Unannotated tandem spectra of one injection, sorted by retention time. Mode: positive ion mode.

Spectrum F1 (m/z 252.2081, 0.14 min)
strong (>30%): 252.2063 235.1694 168.1122
medium (5-30%): 210.1588 179.1119 151.0849 150.0274 126.0667 101.0615
weak (<5%): 234.1219 217.1067 169.0982 168.0724 167.1067

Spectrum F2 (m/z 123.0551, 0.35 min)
strong (>30%): 123.0513 80.0477
medium (5-30%): 78.0322
weak (<5%): 106.0229 104.9890 96.0420 95.0898 79.0554 77.0383 67.0542 53.0401 52.0325 52.0211 51.0251

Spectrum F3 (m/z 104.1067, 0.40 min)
strong (>30%): 104.1045 60.0816 58.0657
weak (<5%): 59.0730 56.0501

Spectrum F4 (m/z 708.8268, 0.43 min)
strong (>30%): 708.8259 610.8502 512.8744 414.8943 332.8944 316.9193 234.9171
medium (5-30%): 528.8494 430.8729 218.9426 136.9403
weak (<5%): 626.8179 611.3473 346.9339

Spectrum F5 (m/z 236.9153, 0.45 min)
strong (>30%): 236.9157 138.9386 136.9409
medium (5-30%): 176.8747
weak (<5%): 158.9990 145.0987

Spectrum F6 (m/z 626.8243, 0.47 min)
strong (>30%): 529.2190 425.1353 332.8914 234.9183 136.9412
medium (5-30%): 591.2786 586.3399 564.7076 528.8361 427.1405 426.1393 240.1461 176.8735 166.9448

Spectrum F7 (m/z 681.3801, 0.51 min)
strong (>30%): 453.1653 425.1354
medium (5-30%): 454.1707 437.1909 427.1413 426.1363 409.1640
weak (<5%): 664.4366 455.1690 428.1383 411.1741 295.1571 295.1072

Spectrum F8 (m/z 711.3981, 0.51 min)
strong (>30%): 453.1648 425.1370
medium (5-30%): 455.1723 438.1939 437.1934 427.1382 409.1631 325.1461
weak (<5%): 709.1584 607.2823 454.1723 454.1521 426.1480 409.1733

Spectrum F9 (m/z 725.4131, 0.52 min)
strong (>30%): 453.1681 425.1355
medium (5-30%): 455.1735 437.1937
weak (<5%): 455.1588 454.1823 438.2082 427.1471 426.1394 409.1628 339.2359 339.1583 339.1215 311.2290

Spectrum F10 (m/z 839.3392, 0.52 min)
strong (>30%): 453.1657 425.1353
medium (5-30%): 839.3397

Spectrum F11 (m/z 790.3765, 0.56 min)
strong (>30%): 790.3771 404.2061 387.1808
medium (5-30%): 454.1678 453.1685 415.2098 267.1240 105.0710
weak (<5%): 432.2369 369.1773 281.0961 147.0685 121.0648 119.0881

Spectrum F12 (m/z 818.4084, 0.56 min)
strong (>30%): 432.2389 415.2123
medium (5-30%): 818.4108 404.2079 387.1809 281.1399 119.0861
weak (<5%): 397.2016 295.1175 267.1220 135.0808 105.0703

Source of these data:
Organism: Homo sapiens
Sample: method: positive mode; clinical group: Sudden Infant Death Syndrome; material: postmortem serum
Study: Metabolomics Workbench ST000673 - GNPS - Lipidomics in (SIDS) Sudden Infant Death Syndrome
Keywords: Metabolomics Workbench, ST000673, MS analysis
